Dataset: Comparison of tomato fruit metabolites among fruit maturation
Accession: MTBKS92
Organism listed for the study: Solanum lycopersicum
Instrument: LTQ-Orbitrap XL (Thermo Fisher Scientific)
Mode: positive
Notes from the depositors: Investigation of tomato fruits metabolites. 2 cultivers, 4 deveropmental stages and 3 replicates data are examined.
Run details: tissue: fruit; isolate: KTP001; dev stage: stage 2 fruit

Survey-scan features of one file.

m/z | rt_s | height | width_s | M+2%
327.070 | 2732 | 3.7e4 | 10 | -
327.064 | 2736 | 4.0e4 | 6 | -
327.044 | 2740 | 6.6e4 | 8 | -
577.759 | 2740 | 3.8e4 | 21 | -
577.952 | 2742 | 3.5e4 | 11 | -
199.243 | 2744 | 6.4e4 | 7 | -
577.774 | 2744 | 3.2e4 | 23 | -
235.169 | 2744 | 3.2e4 | 64 | -
253.143 | 2746 | 3.2e4 | 141 | -
327.050 | 2748 | 5.6e4 | 27 | -
147.031 | 2749 | 9.5e4 | 1796 | -
199.248 | 2749 | 6.5e4 | 28 | -
281.267 | 2751 | 4.5e4 | 25 | -
199.250 | 2755 | 6.3e4 | 25 | -
327.045 | 2757 | 4.7e4 | 23 | -
577.678 | 2759 | 3.5e4 | 13 | -
280.263 | 2761 | 2.1e5 | 23 | -
199.251 | 2761 | 5.6e4 | 17 | -
327.062 | 2761 | 3.8e4 | 17 | -
235.176 | 2767 | 7.7e4 | 21 | -
350.305 | 2768 | 4.7e4 | 17 | -
577.595 | 2768 | 3.5e4 | 19 | -
520.340 | 2772 | 4.6e4 | 15 | -
577.666 | 2772 | 3.1e4 | 24 | -
577.901 | 2774 | 5.1e4 | 21 | -
327.039 | 2776 | 5.4e4 | 9 | -
251.201 | 2778 | 3.2e4 | 32 | -
327.046 | 2780 | 5.3e4 | 38 | -
577.912 | 2780 | 3.5e4 | 13 | -
433.258 | 2782 | 1.7e5 | 30 | -
450.285 | 2785 | 5.3e4 | 32 | -
577.875 | 2785 | 4.1e4 | 21 | -
577.836 | 2787 | 3.5e4 | 26 | -
577.862 | 2791 | 4.0e4 | 17 | -
577.764 | 2791 | 3.2e4 | 19 | -
327.052 | 2793 | 4.5e4 | 38 | -
280.263 | 2795 | 6.4e4 | 15 | -
297.242 | 2795 | 3.8e4 | 26 | -
235.176 | 2797 | 6.0e4 | 11 | -
327.042 | 2797 | 5.6e4 | 26 | -
577.748 | 2797 | 3.3e4 | 32 | -
199.247 | 2800 | 6.8e4 | 26 | -
577.735 | 2800 | 3.8e4 | 21 | -
327.033 | 2802 | 4.0e4 | 13 | -
577.527 | 2802 | 3.2e4 | 9 | -
235.174 | 2808 | 5.5e4 | 11 | -
577.810 | 2812 | 4.0e4 | 21 | -
454.293 | 2814 | 3.9e4 | 15 | -
577.925 | 2815 | 3.6e4 | 17 | -
577.844 | 2821 | 3.5e4 | 21 | -
195.088 | 2823 | 2.2e5 | 804 | -
226.217 | 2823 | 1.4e5 | 19 | -
115.075 | 2823 | 5.6e4 | 86 | -
287.149 | 2825 | 3.1e4 | 32 | -
199.248 | 2829 | 6.5e4 | 19 | -
235.174 | 2830 | 6.1e4 | 19 | -
301.165 | 2830 | 3.5e4 | 52 | -
577.695 | 2832 | 3.4e4 | 17 | -
235.176 | 2836 | 1.0e5 | 15 | -
577.422 | 2836 | 3.3e4 | 9 | -
577.532 | 2838 | 3.8e4 | 11 | -
327.082 | 2840 | 4.9e4 | 15 | -
254.102 | 2842 | 6.4e4 | 1476 | -
577.629 | 2842 | 3.4e4 | 26 | -
578.083 | 2849 | 4.4e4 | 9 | -
378.044 | 2853 | 3.2e4 | 58 | -
577.876 | 2853 | 3.1e4 | 15 | -
578.057 | 2855 | 3.2e4 | 15 | -
350.305 | 2855 | 3.1e4 | 17 | -
199.180 | 2859 | 7.7e4 | 566 | -
577.906 | 2860 | 5.2e4 | 9 | -
327.075 | 2862 | 5.6e4 | 11 | -
577.972 | 2862 | 3.7e4 | 15 | -
327.071 | 2864 | 4.5e4 | 15 | -
577.938 | 2866 | 4.4e4 | 28 | -
199.249 | 2868 | 6.8e4 | 68 | -
235.175 | 2868 | 4.2e4 | 17 | -
327.079 | 2870 | 4.4e4 | 11 | -
235.187 | 2872 | 3.6e4 | 11 | -
341.316 | 2875 | 4.3e4 | 22 | -
577.950 | 2875 | 3.7e4 | 43 | -
577.979 | 2875 | 3.6e4 | 19 | -
279.232 | 2875 | 3.4e4 | 17 | -
577.911 | 2879 | 3.4e4 | 34 | -
327.046 | 2887 | 4.3e4 | 15 | -
577.818 | 2887 | 3.3e4 | 17 | -
130.526 | 2890 | 3.2e4 | 36 | -
235.184 | 2896 | 8.3e4 | 17 | -
496.340 | 2898 | 1.0e5 | 17 | -
327.055 | 2898 | 5.5e4 | 19 | -
577.958 | 2898 | 3.9e4 | 13 | -
577.856 | 2900 | 4.0e4 | 32 | -
327.046 | 2906 | 5.6e4 | 19 | -
577.712 | 2907 | 4.2e4 | 21 | -
577.565 | 2907 | 3.3e4 | 17 | -
577.643 | 2909 | 3.2e4 | 13 | -
199.250 | 2915 | 7.2e4 | 38 | -
327.064 | 2917 | 4.1e4 | 13 | -
235.184 | 2919 | 7.5e4 | 34 | -
327.057 | 2920 | 5.5e4 | 13 | -
577.951 | 2920 | 3.6e4 | 13 | -
296.258 | 2922 | 1.9e5 | 17 | -
132.102 | 2922 | 6.1e4 | 184 | -
199.252 | 2926 | 6.1e4 | 19 | -
327.052 | 2926 | 4.0e4 | 9 | -
327.075 | 2928 | 4.6e4 | 15 | -
577.868 | 2930 | 3.3e4 | 23 | -
327.070 | 2934 | 5.1e4 | 17 | -
577.715 | 2941 | 3.4e4 | 13 | -
577.803 | 2941 | 3.2e4 | 23 | -
199.253 | 2943 | 6.1e4 | 36 | -
111.080 | 2943 | 4.2e4 | 100 | -
327.039 | 2943 | 3.8e4 | 8 | -
577.687 | 2943 | 3.7e4 | 8 | -
327.049 | 2945 | 4.5e4 | 28 | -
235.184 | 2947 | 9.9e4 | 21 | -
327.064 | 2953 | 5.0e4 | 13 | -
378.044 | 2953 | 3.4e4 | 30 | -
327.059 | 2958 | 5.4e4 | 28 | -
327.054 | 2962 | 5.4e4 | 9 | -
577.955 | 2962 | 3.3e4 | 42 | -
818.413 | 2966 | 4.0e4 | 28 | -
284.018 | 2970 | 6.2e4 | 726 | -
327.065 | 2970 | 5.6e4 | 10 | -
605.249 | 2970 | 3.4e4 | 78 | -
313.992 | 2970 | 3.3e4 | 17 | -
577.824 | 2972 | 3.8e4 | 19 | -
123.080 | 2974 | 1.4e5 | 2143 | -
577.915 | 2974 | 3.7e4 | 17 | -
540.612 | 2975 | 3.3e4 | 21 | -
577.834 | 2979 | 3.5e4 | 19 | -
235.175 | 2981 | 6.3e4 | 13 | -
327.070 | 2983 | 5.5e4 | 15 | -
577.767 | 2983 | 4.2e4 | 13 | -
296.258 | 2994 | 4.8e4 | 19 | -
269.247 | 2998 | 6.9e4 | 19 | -
577.710 | 3000 | 3.5e4 | 11 | -
158.003 | 3002 | 2.5e5 | 533 | -
235.184 | 3002 | 1.1e5 | 15 | -
577.731 | 3002 | 4.2e4 | 15 | -
577.691 | 3002 | 3.8e4 | 38 | -
199.246 | 3004 | 5.6e4 | 11 | -
327.047 | 3004 | 4.6e4 | 17 | -
199.250 | 3013 | 6.6e4 | 34 | -
307.991 | 3015 | 3.3e4 | 15 | -
235.176 | 3017 | 6.6e4 | 19 | -
577.670 | 3017 | 3.4e4 | 38 | -
577.731 | 3017 | 3.2e4 | 17 | -
102.090 | 3021 | 3.2e4 | 17 | -
235.186 | 3023 | 5.4e4 | 32 | -
577.594 | 3029 | 3.6e4 | 13 | -
298.274 | 3031 | 1.1e5 | 23 | -
280.263 | 3032 | 5.3e4 | 21 | -
327.056 | 3034 | 5.0e4 | 30 | -
577.778 | 3034 | 4.2e4 | 36 | -
577.885 | 3034 | 3.8e4 | 6 | -
577.795 | 3034 | 3.6e4 | 30 | -
327.045 | 3040 | 5.1e4 | 13 | -
577.658 | 3044 | 3.4e4 | 23 | -
228.196 | 3044 | 3.1e4 | 21 | -
327.051 | 3046 | 5.0e4 | 21 | -
374.363 | 3046 | 3.5e4 | 17 | -
370.332 | 3048 | 4.8e4 | 25 | -
199.252 | 3049 | 7.0e4 | 27 | -
577.707 | 3049 | 3.7e4 | 19 | -
577.685 | 3049 | 3.4e4 | 13 | -
577.758 | 3049 | 3.3e4 | 27 | -
327.041 | 3051 | 5.1e4 | 6 | -
577.914 | 3051 | 4.2e4 | 23 | -
236.092 | 3051 | 3.6e4 | 135 | -
149.023 | 3057 | 5.5e4 | 55 | -
248.113 | 3057 | 3.5e4 | 63 | -
205.086 | 3061 | 5.9e4 | 26 | -
327.063 | 3061 | 5.3e4 | 11 | -
577.890 | 3061 | 3.5e4 | 38 | -
577.868 | 3061 | 3.5e4 | 13 | -
280.263 | 3063 | 6.2e4 | 19 | -
279.159 | 3065 | 6.7e4 | 51 | -
327.068 | 3065 | 5.9e4 | 11 | -
372.347 | 3066 | 4.1e4 | 15 | -
577.901 | 3066 | 3.4e4 | 28 | -
199.252 | 3070 | 7.0e4 | 51 | -
266.123 | 3070 | 3.2e4 | 15 | -
327.041 | 3072 | 4.8e4 | 9 | -
389.112 | 3074 | 1.1e5 | 19 | 19
297.082 | 3076 | 8.0e4 | 17 | -
327.034 | 3076 | 5.9e4 | 9 | -
577.803 | 3076 | 5.3e4 | 9 | -
110.020 | 3078 | 4.5e4 | 19 | -
577.959 | 3080 | 4.1e4 | 15 | -
577.938 | 3080 | 3.3e4 | 25 | -
577.913 | 3083 | 3.4e4 | 21 | -
578.004 | 3087 | 3.5e4 | 25 | -
578.049 | 3089 | 3.2e4 | 13 | -
577.698 | 3091 | 3.8e4 | 13 | -
336.202 | 3095 | 3.5e4 | 21 | -
239.164 | 3095 | 3.1e4 | 11 | -
577.744 | 3101 | 3.4e4 | 13 | -
327.047 | 3104 | 5.4e4 | 17 | -
235.186 | 3106 | 7.3e4 | 19 | -
235.169 | 3106 | 4.4e4 | 11 | -
235.191 | 3106 | 3.6e4 | 9 | -
577.818 | 3108 | 3.2e4 | 15 | -
378.043 | 3114 | 3.3e4 | 41 | -
578.016 | 3114 | 3.2e4 | 11 | -
327.053 | 3116 | 5.2e4 | 9 | -
235.175 | 3118 | 4.8e4 | 13 | -
327.064 | 3119 | 4.1e4 | 9 | -
577.959 | 3119 | 3.3e4 | 26 | -
199.256 | 3123 | 5.3e4 | 11 | -
327.070 | 3125 | 5.0e4 | 11 | -
577.971 | 3125 | 3.4e4 | 9 | -
199.253 | 3134 | 7.2e4 | 16 | -
327.074 | 3134 | 5.6e4 | 17 | -
139.075 | 3136 | 3.9e4 | 202 | -
327.080 | 3138 | 4.7e4 | 25 | -
811.418 | 3151 | 7.3e4 | 53 | -
282.021 | 3151 | 6.2e4 | 501 | -
540.612 | 3151 | 4.3e4 | 21 | -
641.270 | 3151 | 4.1e4 | 52 | -
327.069 | 3153 | 5.0e4 | 19 | -
578.090 | 3153 | 4.3e4 | 13 | -
578.073 | 3153 | 3.4e4 | 34 | -
578.046 | 3153 | 3.4e4 | 13 | -
578.035 | 3157 | 3.5e4 | 19 | -
327.057 | 3158 | 5.0e4 | 21 | -
776.573 | 3162 | 6.6e4 | 32 | -
577.906 | 3162 | 3.8e4 | 13 | -
732.547 | 3168 | 1.4e5 | 34 | -
235.174 | 3168 | 6.3e4 | 11 | -
688.521 | 3170 | 2.2e5 | 36 | -
199.254 | 3170 | 6.4e4 | 15 | -
327.064 | 3170 | 5.7e4 | 13 | -
192.066 | 3170 | 3.6e4 | 248 | -
557.445 | 3174 | 8.7e4 | 38 | -
578.112 | 3175 | 3.3e4 | 15 | -
319.284 | 3179 | 7.1e4 | 40 | -
199.250 | 3181 | 6.3e4 | 9 | -
327.045 | 3181 | 5.4e4 | 23 | -
577.828 | 3181 | 3.6e4 | 19 | -
239.149 | 3183 | 4.0e4 | 23 | -
235.188 | 3183 | 3.6e4 | 19 | -
424.363 | 3185 | 1.9e5 | 40 | -
407.337 | 3185 | 7.5e4 | 36 | -
577.846 | 3185 | 4.5e4 | 42 | -
107.070 | 3185 | 3.6e4 | 59 | -
577.835 | 3185 | 3.5e4 | 25 | -
336.311 | 3187 | 5.3e4 | 36 | -
195.123 | 3187 | 4.7e4 | 46 | -
363.310 | 3191 | 1.3e5 | 48 | -
380.337 | 3191 | 7.9e4 | 46 | -
151.097 | 3191 | 7.7e4 | 44 | -
577.615 | 3191 | 3.2e4 | 19 | -
577.776 | 3194 | 4.4e4 | 40 | -
177.034 | 3194 | 3.3e4 | 27 | -
199.253 | 3198 | 5.5e4 | 13 | -
327.052 | 3200 | 4.8e4 | 10 | -
235.175 | 3202 | 5.8e4 | 27 | -
327.039 | 3208 | 5.2e4 | 13 | -
577.623 | 3208 | 4.4e4 | 15 | -
577.727 | 3208 | 3.3e4 | 12 | -
577.936 | 3217 | 3.6e4 | 12 | -
235.184 | 3219 | 1.1e5 | 42 | -
327.066 | 3221 | 4.7e4 | 9 | -
226.159 | 3221 | 4.2e4 | 25 | -
199.255 | 3223 | 5.7e4 | 32 | -
235.174 | 3225 | 5.8e4 | 25 | -
327.055 | 3225 | 5.1e4 | 13 | -
199.251 | 3225 | 3.3e4 | 9 | -
199.256 | 3229 | 6.3e4 | 31 | -
578.164 | 3231 | 4.0e4 | 15 | -
577.987 | 3235 | 3.5e4 | 29 | -
578.040 | 3238 | 4.5e4 | 8 | -
578.075 | 3238 | 3.2e4 | 30 | -
235.184 | 3240 | 1.5e5 | 7 | -
327.084 | 3240 | 4.6e4 | 11 | -
378.043 | 3240 | 4.4e4 | 18 | -
577.947 | 3242 | 3.2e4 | 16 | -
577.890 | 3244 | 3.5e4 | 14 | -
577.969 | 3246 | 3.6e4 | 22 | -
578.057 | 3247 | 3.7e4 | 12 | -
578.121 | 3249 | 3.2e4 | 41 | -
237.221 | 3251 | 6.5e4 | 21 | -
327.059 | 3251 | 6.1e4 | 9 | -
578.223 | 3251 | 3.4e4 | 12 | -
219.211 | 3253 | 5.4e4 | 20 | -
327.067 | 3254 | 5.1e4 | 16 | -
469.393 | 3254 | 4.1e4 | 25 | -
578.235 | 3254 | 3.5e4 | 14 | -
235.188 | 3258 | 4.6e4 | 23 | -
577.952 | 3258 | 4.3e4 | 7 | -
327.271 | 3258 | 3.5e4 | 105 | -
468.389 | 3260 | 1.6e5 | 27 | -
199.258 | 3260 | 7.3e4 | 40 | -
319.284 | 3262 | 1.7e5 | 26 | -
424.363 | 3262 | 1.3e5 | 31 | -
407.337 | 3262 | 5.7e4 | 31 | -
363.310 | 3263 | 1.3e5 | 28 | -
380.337 | 3263 | 8.8e4 | 28 | -
336.311 | 3263 | 8.5e4 | 24 | -
275.258 | 3265 | 5.9e4 | 26 | -
235.175 | 3265 | 5.9e4 | 35 | -
104.107 | 3267 | 3.7e4 | 40 | -
818.914 | 3269 | 3.6e4 | 17 | -
327.091 | 3271 | 3.9e4 | 19 | -
578.023 | 3273 | 5.2e4 | 25 | -
199.180 | 3275 | 5.1e4 | 86 | -
199.260 | 3277 | 7.9e4 | 13 | -
113.964 | 3277 | 6.9e4 | 518 | -
578.097 | 3277 | 4.3e4 | 15 | -
242.248 | 3279 | 7.4e4 | 21 | -
578.045 | 3279 | 3.2e4 | 44 | -
578.226 | 3282 | 3.3e4 | 15 | -
578.136 | 3284 | 4.0e4 | 9 | -
235.184 | 3286 | 1.1e5 | 42 | -
327.054 | 3288 | 5.5e4 | 17 | -
578.245 | 3290 | 4.6e4 | 11 | -
608.268 | 3292 | 5.1e4 | 320 | -
578.109 | 3292 | 3.7e4 | 27 | -
578.075 | 3292 | 3.2e4 | 30 | -
199.257 | 3294 | 6.2e4 | 11 | -
327.050 | 3299 | 5.8e4 | 23 | -
578.054 | 3305 | 3.8e4 | 21 | -
199.261 | 3309 | 6.1e4 | 19 | -
327.057 | 3309 | 5.6e4 | 10 | -
199.180 | 3311 | 4.7e4 | 19 | -
254.248 | 3313 | 1.5e5 | 25 | -
578.218 | 3313 | 3.6e4 | 19 | -
578.249 | 3313 | 3.2e4 | 13 | -
578.147 | 3315 | 3.2e4 | 64 | -
327.063 | 3320 | 5.9e4 | 13 | -
235.184 | 3322 | 8.0e4 | 41 | -
199.263 | 3322 | 6.5e4 | 11 | -
578.164 | 3322 | 4.1e4 | 23 | -
578.060 | 3322 | 3.6e4 | 21 | -
577.797 | 3324 | 3.8e4 | 23 | -
235.172 | 3326 | 4.0e4 | 17 | -
235.169 | 3326 | 3.4e4 | 42 | -
235.186 | 3328 | 5.8e4 | 39 | -
577.960 | 3328 | 4.3e4 | 13 | -
235.188 | 3328 | 4.2e4 | 17 | -
578.033 | 3328 | 3.2e4 | 23 | -
199.265 | 3330 | 6.6e4 | 10 | -
577.855 | 3330 | 3.4e4 | 19 | -
578.115 | 3330 | 3.4e4 | 21 | -
578.075 | 3330 | 3.2e4 | 19 | -
540.612 | 3336 | 3.8e4 | 21 | -
504.323 | 3337 | 5.9e4 | 23 | -
487.297 | 3341 | 5.7e4 | 25 | -
704.543 | 3341 | 4.7e4 | 45 | -
540.947 | 3341 | 3.3e4 | 27 | -
235.176 | 3343 | 6.6e4 | 15 | -
327.078 | 3345 | 3.6e4 | 19 | -
235.170 | 3345 | 3.4e4 | 38 | -
791.592 | 3347 | 7.0e4 | 39 | -
242.248 | 3351 | 5.1e4 | 18 | -
577.811 | 3351 | 3.7e4 | 30 | -
790.589 | 3356 | 1.4e5 | 46 | -
336.326 | 3358 | 1.3e5 | 32 | -
121.101 | 3359 | 4.2e4 | 33 | -
371.228 | 3359 | 3.7e4 | 40 | -
327.063 | 3361 | 6.2e4 | 12 | -
578.205 | 3363 | 3.3e4 | 23 | -
685.510 | 3365 | 4.2e4 | 52 | -
578.423 | 3365 | 3.9e4 | 12 | -
578.350 | 3365 | 3.2e4 | 12 | -
327.070 | 3366 | 5.6e4 | 14 | -
368.316 | 3366 | 5.1e4 | 23 | -
578.302 | 3366 | 4.4e4 | 12 | -
528.438 | 3366 | 4.0e4 | 47 | -
199.265 | 3368 | 6.6e4 | 12 | -
616.490 | 3368 | 5.3e4 | 49 | -
578.448 | 3370 | 5.4e4 | 12 | -
235.175 | 3370 | 5.4e4 | 42 | -
641.483 | 3370 | 4.9e4 | 42 | -
811.418 | 3371 | 6.9e4 | 61 | -
403.233 | 3371 | 6.5e4 | 19 | -
660.516 | 3371 | 6.5e4 | 41 | -
329.160 | 3371 | 3.2e4 | 19 | -
235.177 | 3373 | 6.8e4 | 15 | -
283.175 | 3373 | 6.6e4 | 50 | -
597.457 | 3378 | 6.0e4 | 46 | -
540.612 | 3378 | 4.2e4 | 64 | -
484.412 | 3380 | 3.9e4 | 46 | -
578.184 | 3382 | 4.6e4 | 12 | -
578.173 | 3382 | 3.6e4 | 25 | -
553.431 | 3383 | 7.0e4 | 51 | -
327.060 | 3385 | 3.6e4 | 9 | -
199.269 | 3387 | 6.6e4 | 16 | -
145.050 | 3389 | 1.6e5 | 770 | -
509.405 | 3389 | 7.5e4 | 55 | -
327.067 | 3389 | 6.3e4 | 17 | -
327.201 | 3389 | 4.8e4 | 49 | -
578.246 | 3389 | 3.2e4 | 53 | -
465.378 | 3392 | 1.1e5 | 44 | -
199.266 | 3392 | 6.2e4 | 11 | -
578.104 | 3392 | 3.5e4 | 16 | -
327.080 | 3394 | 5.1e4 | 9 | -
263.237 | 3398 | 1.2e5 | 20 | -
370.331 | 3398 | 6.5e4 | 18 | -
